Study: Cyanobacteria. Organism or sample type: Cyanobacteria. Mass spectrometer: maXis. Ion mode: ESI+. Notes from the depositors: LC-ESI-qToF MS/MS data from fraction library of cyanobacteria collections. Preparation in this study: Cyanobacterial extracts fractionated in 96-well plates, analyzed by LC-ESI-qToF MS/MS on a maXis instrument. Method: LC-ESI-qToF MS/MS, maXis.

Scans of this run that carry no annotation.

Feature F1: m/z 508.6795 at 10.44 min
- high (>33%): 507.1719,506.5748,506.5312,505.8417,505.8059,505.3175,490.4519,460.9451,460.1252,451.7922,451.3355,440.1680,439.1370,438.9330,430.9273,412.9259,395.2296,393.1947,392.8712,387.1334,373.1681,371.1671,346.7928,310.2045,306.8895,303.9033,284.3211,284.2927,270.3170,256.2982,256.2671,230.1119,222.9327,158.0757,111.1140
- mid (8-33%): 506.3273

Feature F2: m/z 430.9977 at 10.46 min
- high (>33%): 226.9506
- mid (8-33%): 393.3516,362.9258,227.9527,158.9611
- low (<8%): 429.3696,429.3236,428.2823,415.2539,414.3744,412.4928,412.3591,411.3586,394.3535,393.3046,385.3455,383.3596,371.8170,371.3260,365.2081,361.3203,333.2849,265.9520,261.1190,243.2102,240.1906,228.9603,227.1806,215.1746,187.1499,173.1372,163.1700,158.1105,107.0877,90.9746,80.9435

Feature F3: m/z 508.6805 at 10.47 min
- high (>33%): 507.1711,476.2802,467.7585,445.7672,441.2996,439.1474,427.2821,413.2773,318.7903,316.8036,306.8832,256.2957,242.2801,231.0181,226.9514,215.1775,149.0166

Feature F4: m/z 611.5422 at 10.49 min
- high (>33%): 608.5327,600.4401,437.2218,366.4082,277.1447,226.9499,173.1540
- mid (8-33%): 609.7311,609.6378,609.3588,608.9598,595.5687,577.8463,571.4097,569.4207,545.3874,473.9177,430.9158,423.2579,406.7948,387.2084,385.2100,362.2981,356.2290,336.9262,320.8768,255.2332,189.0172,158.9645

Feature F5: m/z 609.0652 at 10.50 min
- high (>33%): 607.5463,607.4202,606.8843,605.3949,604.5383,578.3665,576.8790,576.3966,571.4382,540.8774,539.8524,525.3583,517.0261,408.4622,404.8304,402.8069,365.3347,343.1895,341.3156,340.9627,336.8339,305.1540,277.1380,270.9742,270.9513,265.9658,265.2620,249.1560,246.8901,243.1862,230.9281,226.9476,200.9474,174.0324,158.9590

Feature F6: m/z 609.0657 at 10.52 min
- high (>33%): 607.4393,606.8203,606.6743,605.8109,605.5072,600.4271,573.3328,566.8944,543.4044,540.8817,523.2164,483.8290,472.8971,447.3580,442.8614,413.2662,404.9187,362.9270,339.1570,336.9319,336.8301,329.2472,311.2011,284.8402,273.9962,235.1332,226.9601,200.9481,160.9235,158.9629,122.0965
- mid (8-33%): 605.7374,544.8760,508.2890,430.8989,264.2678

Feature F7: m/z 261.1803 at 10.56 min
- high (>33%): 261.1841,259.2862,259.1540,235.8959,224.1380,219.1047,204.9169,198.9530,190.9812,181.0723,180.9866,178.9816,176.0016,160.0965,149.0704

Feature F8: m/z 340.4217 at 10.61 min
- high (>33%): 338.3460,322.3141,321.3039,189.0605,158.9600,134.9983,125.0963,89.0751

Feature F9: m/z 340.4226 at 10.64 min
- high (>33%): 338.3443,321.3133,318.1163,298.3094,292.8864,270.2341,177.1068

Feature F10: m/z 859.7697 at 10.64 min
- high (>33%): 441.2981
- mid (8-33%): 857.4805,677.6094,598.9093,522.5961,466.5326,442.2958,439.2889,438.5040,388.8505,320.8630,252.8752,226.9511,158.9569
- low (<8%): 857.6730,856.6650,816.6619,729.5635,696.6755,661.4972,588.0546,570.0352,451.2260,446.1044,444.7101,441.4427,426.2762,414.9142,409.1499,364.9276,362.9041,294.9368,243.9344,216.9214,200.9480,181.0508

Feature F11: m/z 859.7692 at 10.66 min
- high (>33%): 442.3019,441.2973
- mid (8-33%): 466.5364,456.8427,443.3035,226.9513
- low (<8%): 779.5429,725.7795,695.6345,676.6313,660.7917,646.4951,634.8644,623.3890,592.8328,446.2730,440.9415,440.2815,439.2924,385.0928,376.1207,375.2413,374.8828,363.2950,361.1778,321.2406,320.8784,315.1600,306.8842,280.2543,262.2498,259.9250,243.9347,214.1723,158.9632,147.1089

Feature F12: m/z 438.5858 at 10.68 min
- high (>33%): 421.3564,371.1714,362.7908,352.8044,346.7935,329.2475,324.0503,320.8734,315.1527,310.9451,301.1729,287.8746,271.0300,260.8853,242.2933,242.2406,239.0886,220.9291,208.0196,186.9165,167.0317

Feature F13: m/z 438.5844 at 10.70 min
- high (>33%): 406.2184,397.1805,371.1942,371.1610,324.9081,315.1545,243.2863,233.0962,226.9452,214.2487,184.8847,182.9497,154.0047
- mid (8-33%): 253.8720

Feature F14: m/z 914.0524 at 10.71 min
- high (>33%): 495.5660,494.5649
- mid (8-33%): 911.6675,910.6399,909.6549,692.7603,642.8894,586.1959,523.6054,508.5737,503.4927,503.2427,498.8965,496.5709,494.6502,494.3891,492.5663,466.5389,430.9057,399.9019,306.9026,288.9164,257.9660,243.9386,233.9903,226.9505,186.0827,158.9610,128.9299
- low (<8%): 851.3683,606.2443,576.1165,545.3428,522.5883,480.5403,440.4041

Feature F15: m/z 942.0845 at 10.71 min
- high (>33%): 523.5989,522.5930,226.9506
- mid (8-33%): 923.2981,878.6709,733.6413,682.4697,678.1097,668.4124,524.6082,494.5641,456.8422,441.2967,438.8894,433.4076,430.9125,404.9239,404.8718,401.9380,362.9284,340.0862,335.2482,334.9531,331.0058,247.8362,173.0813,158.9632
- low (<8%): 736.6035,668.8601,525.5972,525.3102,494.1458,435.8429,365.8992,210.0718,155.0685

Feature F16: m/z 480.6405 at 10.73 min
- high (>33%): 442.2996,441.2952
- mid (8-33%): 242.2773
- low (<8%): 478.4929,478.2622,478.2013,477.5146,448.0847,443.3058,442.3407,441.3582,439.7701,416.0118,413.2662,410.8930,394.1291,348.0191,346.9025,270.3142,266.2787,256.3087,243.9421,242.3037,197.9700

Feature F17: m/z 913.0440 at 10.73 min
- high (>33%): 495.5699,494.5645
- mid (8-33%): 910.6609,909.6040,496.5751,437.1823,430.9106,226.9524,134.0299
- low (<8%): 909.8339,909.6683,882.5020,855.8139,851.5983,840.5596,770.8587,671.7102,664.7705,644.0918,634.8674,522.6594,498.8957,497.5498,492.5580,488.8390,404.9125,362.9248,329.2345,301.2053,300.8635,270.3142,269.9577,254.1832,226.9875,184.8850,159.9740

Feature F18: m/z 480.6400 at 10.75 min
- high (>33%): 442.3026,441.2967
- mid (8-33%): 442.8600,439.7956,439.3283,413.2526,373.9685,345.8806,343.1371,309.0722,270.3154,256.2928,242.2766,228.9618,228.2696
- low (<8%): 478.3540,477.2317,468.9384,465.4070,443.3069,439.6592,410.8531,167.1792

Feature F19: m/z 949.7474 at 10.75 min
- high (>33%): 708.3121,707.3077,622.2739,621.2784,620.3047,534.2610,518.2660,517.2606,226.9517
- mid (8-33%): 880.8187,864.8095,845.5538,844.5808,787.8370,709.3109,623.2733,618.0527,591.2606,561.2499,553.2840,552.2729,537.2785,536.2721,535.2610,519.2585,507.2653,504.2667,502.2291,501.2254,495.5744,492.2455,419.3839,228.9468,174.9377,158.9614,148.9353

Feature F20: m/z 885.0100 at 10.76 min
- high (>33%): 467.5323,466.5334,226.9465
- mid (8-33%): 882.7866,882.5796,881.0195,801.5479,770.9202,753.8427,731.8438,660.8619,649.4723,599.7853,533.3142,494.5620,488.4128,466.3177,460.3719,456.2734,445.2923,441.3021,423.1989,389.8584,388.8600,362.9271,358.9632,336.8322,321.1782,317.1501,314.8445,308.8938,294.9422,270.9725,257.1107,243.0945,242.9227

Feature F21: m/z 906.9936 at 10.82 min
- high (>33%): 770.8467,494.5647,226.9496
- mid (8-33%): 903.5659,862.9961,809.2681,702.8546,697.1989,634.8762,583.2377,566.8922,561.5563,545.5113,537.6337,521.3958,498.8979,493.5556,452.4756,442.3031,430.9111,425.2729,362.9285,158.9657
- low (<8%): 902.4543,838.9109,832.9960,731.8135,674.1680,659.3995,610.2435,471.4066,465.2567,405.9426,385.2629,357.2647,329.2384

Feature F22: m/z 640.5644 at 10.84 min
- high (>33%): 640.5577,638.4644,637.9627,606.3925,265.9705,226.9504
- mid (8-33%): 637.9057,637.7191,637.4678,629.4420,606.7699,604.4045,577.3698,573.2028,571.3652,561.4005,507.1306,503.4401,488.7777,443.8907,437.1534,370.8653,358.3224,357.2704,353.2175,336.9184,306.8928,293.1744,284.2578,283.2604,272.6949,228.0232,227.9511,174.9429,135.0479,129.9898

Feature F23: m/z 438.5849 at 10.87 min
- high (>33%): 435.3210,435.2196,434.2836,430.3280,426.3945,419.2580,389.8470,372.2045,372.1508,371.2146,367.7757,350.9923,326.6944,321.8652,311.3824,306.8875,301.2266,284.9061,273.0536,257.2450,256.9610,254.2090,253.8823,248.8907,246.0732,245.0191,226.9451,221.1346,215.2564,214.2468,186.8959,167.1305,155.1012,87.0441

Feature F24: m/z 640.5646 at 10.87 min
- high (>33%): 638.5343,638.4186,632.3039,629.9572,604.2586,576.4050,572.4129,569.3176,544.5780,534.3723,369.2044,312.3383,301.1955,226.9507,223.1337,214.1533,161.0483,158.9665
- mid (8-33%): 638.9625,638.4897,637.9712,637.4954,636.9462,629.4697,625.4718,620.4105,541.5219,493.2586,457.8310,453.1633,430.9598,425.3104,372.1623,284.2615,228.0205,189.1088

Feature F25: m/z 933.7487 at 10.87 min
- high (>33%): 901.5471,848.5696,847.5715,846.5635,479.2445,226.9491
- mid (8-33%): 930.4503,918.5633,902.5545,875.6356,874.5570,873.5657,868.5950,847.6728,845.5423,841.5057,788.5865,786.3918,770.8572,749.5003,682.4771,660.8011,608.8903,522.6012,499.9150,498.9018,492.2603,466.9973,456.8466,446.8962,439.5081,430.9157,371.1533,362.9258,320.8629,253.0997

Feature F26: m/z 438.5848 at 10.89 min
- high (>33%): 436.2988,436.2560,436.1562,436.1188,427.4885,399.1913,398.2535,396.9718,379.0042,371.1624,358.1497,338.3794,321.8722,320.8720,315.1512,301.2129,265.1570,262.8676,242.2795,214.2586,186.2137,184.8908,133.9772,109.1082,96.0518
- mid (8-33%): 436.4950,436.4514,372.1691,369.1606,349.3242

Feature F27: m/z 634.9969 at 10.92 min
- high (>33%): 430.9146,362.9256,226.9502
- mid (8-33%): 633.4202,632.6292,579.4476,569.3013,506.9431,498.9009,363.9275,294.9297,284.2984,279.1179,243.1748,226.0445,214.1591,211.0659,197.9731,184.9016,177.0816,158.9624
- low (<8%): 633.3451,632.7142,619.4542,576.5388,569.6024,566.8961,563.8369,537.5650,431.9105,325.2141,283.2525,265.9546,251.1532,227.9544,175.1300

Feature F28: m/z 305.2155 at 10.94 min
- high (>33%): 305.2120,303.1504,277.1500,260.9000,256.9708,247.1267,235.1288,226.8142,180.0522

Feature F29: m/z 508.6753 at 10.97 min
- high (>33%): 507.0645,506.5621,506.3791,441.2959,371.1650,354.3674,232.1289,226.9522,123.9982,90.9793,60.0626
- mid (8-33%): 506.4174,506.3298,465.4164,465.3091,453.7908,442.3876,439.1434,421.9315,397.2336,330.0447,306.8969,304.2079,302.9805,270.3198,257.2708,256.3029,256.2567,239.1518,169.9182,133.0896

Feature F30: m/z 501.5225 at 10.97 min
- high (>33%): 226.9495
- mid (8-33%): 499.4087,499.3540,456.8270,432.7881,388.8473,362.9234,321.8746,320.8603,306.2453,294.9343,290.2824,237.1617,227.9635,216.9232,196.1435,186.9069,184.8880,158.9625,147.0038
- low (<8%): 501.5187,497.7775,456.3040,430.9207,389.8434,386.7376,364.9268,321.9031,298.8552,293.1545,285.1482,252.8747,203.1079,172.1146,144.9289,90.9755

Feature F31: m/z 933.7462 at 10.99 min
- high (>33%): 901.5492,873.5603,866.6606,847.5645,846.5657,649.4577,388.8525
- mid (8-33%): 917.5594,903.5687,902.5709,848.6189,845.5543,838.6927,769.5181,592.8732,579.2513,558.0255,520.2700,519.7662,517.1381,491.2232,490.0859,481.2140,479.2503,477.2365,457.3202,455.3180,430.9194,397.0826,362.9227,321.8728,320.8629,309.2579,226.9510,164.9278,115.1385

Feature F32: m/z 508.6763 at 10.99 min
- high (>33%): 506.5175,506.4369,505.7833,478.5242,471.7529,464.5215,453.7831,449.8101,442.3011,441.3015,439.1454,438.2538,374.2845,371.1571,361.7931,316.7925,313.9794,313.7784,308.8801,306.8932,284.3018,277.1134,272.1238,271.3201,270.3160,263.1224,259.2406,256.2756,254.2820,226.9490,158.9684,135.0018

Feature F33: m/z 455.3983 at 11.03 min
- high (>33%): 453.5294,453.2964,452.5151,452.4791,452.3542,452.3102,415.2008,411.3212,391.4594,390.1886,371.1645,364.7894,342.7640,333.9312,329.1712,320.8668,319.1557,289.9193,289.1066,273.0863,258.0274,254.8851,253.8744,252.8759,244.0262,226.9518,216.9228,215.1036,190.9989,185.8932,184.8868,160.9548,156.9854,123.9625,121.9654,80.0425

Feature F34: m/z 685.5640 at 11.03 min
- high (>33%): 683.4284,682.6378,226.9549
- mid (8-33%): 683.6417,683.3607,667.5345,637.4480,623.3578,621.4216,603.5294,560.4064,532.3726,502.2846,498.9007,446.8938,421.3138,413.7828,389.8546,384.9428,379.9147,362.9353,346.7863,324.3244,308.2611,298.9166,278.8917,275.1720,255.0186,250.1826,245.1124,240.9027,182.8936,174.9377,168.9594,158.9675,115.1150

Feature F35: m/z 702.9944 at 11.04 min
- high (>33%): 430.9141,226.9510,158.9631
- mid (8-33%): 701.3812,700.6318,670.4582,566.8856,522.6053,498.8972,439.3200,439.2050,431.9100,362.9249,294.9412,267.0948,249.1104,184.1418,123.1198
- low (<8%): 700.4571,699.7368,690.2031,634.8981,628.4710,620.3951,535.4903,528.4951,432.9177,427.8625,398.1021,364.9224,347.2143,271.0741,238.8961,223.0860,214.1007,133.0205

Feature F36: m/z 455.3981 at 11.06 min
- high (>33%): 453.7982,453.5215,453.3314,453.3001,452.5069,452.3876,452.3072,441.8426,430.2777,416.9094,416.8525,415.2816,413.2719,385.1767,359.1741,320.8668,315.1617,301.1812,297.3529,296.3346,289.0928,252.8840,244.0851,239.9983,239.2590,234.1764,190.0840,186.0314,184.8904,158.9612

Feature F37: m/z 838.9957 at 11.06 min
- high (>33%): 702.8651,430.9158,226.9511
- mid (8-33%): 836.9805,770.8546,676.8831,634.8671,611.2978,600.8544,566.8922,534.4725,498.8994,495.0715,480.5498,442.8610,362.9252,312.2955,294.9417,244.9284,209.0437,158.9666
- low (<8%): 781.3480,771.7984,747.1092,707.5104,704.8715,703.8544,641.5035,597.2094,488.8655,409.8933,406.3233,362.9669,301.0741,253.8755,158.9863

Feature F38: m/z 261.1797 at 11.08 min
- high (>33%): 259.2859,259.0958,259.0270,244.1471,234.0423,221.1519,219.1028,215.1353,186.8302,160.9848,158.2068,99.1182

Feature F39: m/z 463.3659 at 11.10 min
- high (>33%): 430.9134,393.2143,226.9502
- mid (8-33%): 461.3625,460.4183,460.2624,448.2445,446.3758,434.3324,420.8885,420.7823,399.1942,388.3152,352.7983,326.8951,321.9057,311.2517,294.9384,284.3011,242.9700,208.9946,158.9632,134.0943

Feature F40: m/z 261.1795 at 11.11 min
- high (>33%): 259.1172,258.2739,218.1882,188.9762,178.9883,173.1046,162.9481
